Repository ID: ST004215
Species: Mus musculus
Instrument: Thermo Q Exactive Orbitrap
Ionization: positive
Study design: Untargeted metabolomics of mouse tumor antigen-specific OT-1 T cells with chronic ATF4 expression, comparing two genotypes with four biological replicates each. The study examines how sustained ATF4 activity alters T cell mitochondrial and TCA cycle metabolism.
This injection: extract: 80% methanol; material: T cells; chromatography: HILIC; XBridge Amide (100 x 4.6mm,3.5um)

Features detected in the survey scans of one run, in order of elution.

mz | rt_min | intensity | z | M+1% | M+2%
198.2087 | 1.63 | 2.2e5 | - | - | -
89.0708 | 1.63 | 2.0e5 | - | - | -
202.1546 | 1.63 | 1.5e5 | - | - | -
180.1590 | 1.63 | 6.3e4 | - | - | -
62.0602 | 1.63 | 5.2e4 | - | - | -
179.0812 | 1.63 | 2.6e4 | - | - | -
196.1442 | 1.63 | 2.4e4 | - | - | -
122.0599 | 1.63 | 2.0e4 | - | - | -
163.1326 | 1.65 | 1.1e5 | - | - | -
180.1493 | 1.65 | 2.9e4 | - | - | -
132.1114 | 1.68 | 9.2e4 | - | - | -
132.1235 | 1.68 | 3.2e4 | - | - | -
182.1172 | 1.68 | 2.0e4 | - | - | -
198.1313 | 1.68 | 1.7e4 | - | - | -
145.0970 | 1.71 | 2.4e5 | - | - | -
112.0868 | 1.71 | 2.1e5 | - | - | -
132.1201 | 1.74 | 1.1e5 | - | - | -
98.0599 | 1.74 | 2.6e4 | - | - | -
200.1107 | 1.74 | 2.3e4 | - | - | -
133.0990 | 1.77 | 1.8e5 | - | - | -
168.1015 | 1.77 | 1.9e4 | - | - | -
82.0525 | 1.80 | 3.5e5 | - | - | -
132.1176 | 1.80 | 8.1e4 | - | - | -
166.0797 | 1.80 | 4.8e4 | - | - | -
122.0635 | 1.80 | 3.9e4 | - | - | -
191.0810 | 1.80 | 3.3e4 | - | - | -
215.1023 | 1.80 | 2.6e4 | - | - | -
216.1220 | 1.80 | 2.6e4 | - | - | -
194.1284 | 1.80 | 2.4e4 | - | - | -
60.0558 | 1.80 | 1.9e4 | - | - | -
136.0215 | 1.80 | 1.8e4 | - | - | -
210.1598 | 1.83 | 2.1e4 | - | - | -
252.1087 | 1.83 | 2.0e4 | - | - | -
83.0689 | 1.86 | 2.3e4 | - | - | -
226.1182 | 1.89 | 1.7e5 | - | - | -
118.0825 | 1.89 | 1.4e5 | - | - | -
209.0917 | 1.89 | 1.2e5 | - | - | -
145.1334 | 1.89 | 1.2e5 | - | - | -
95.0239 | 1.89 | 7.1e4 | - | - | -
118.1006 | 1.89 | 2.5e4 | - | - | -
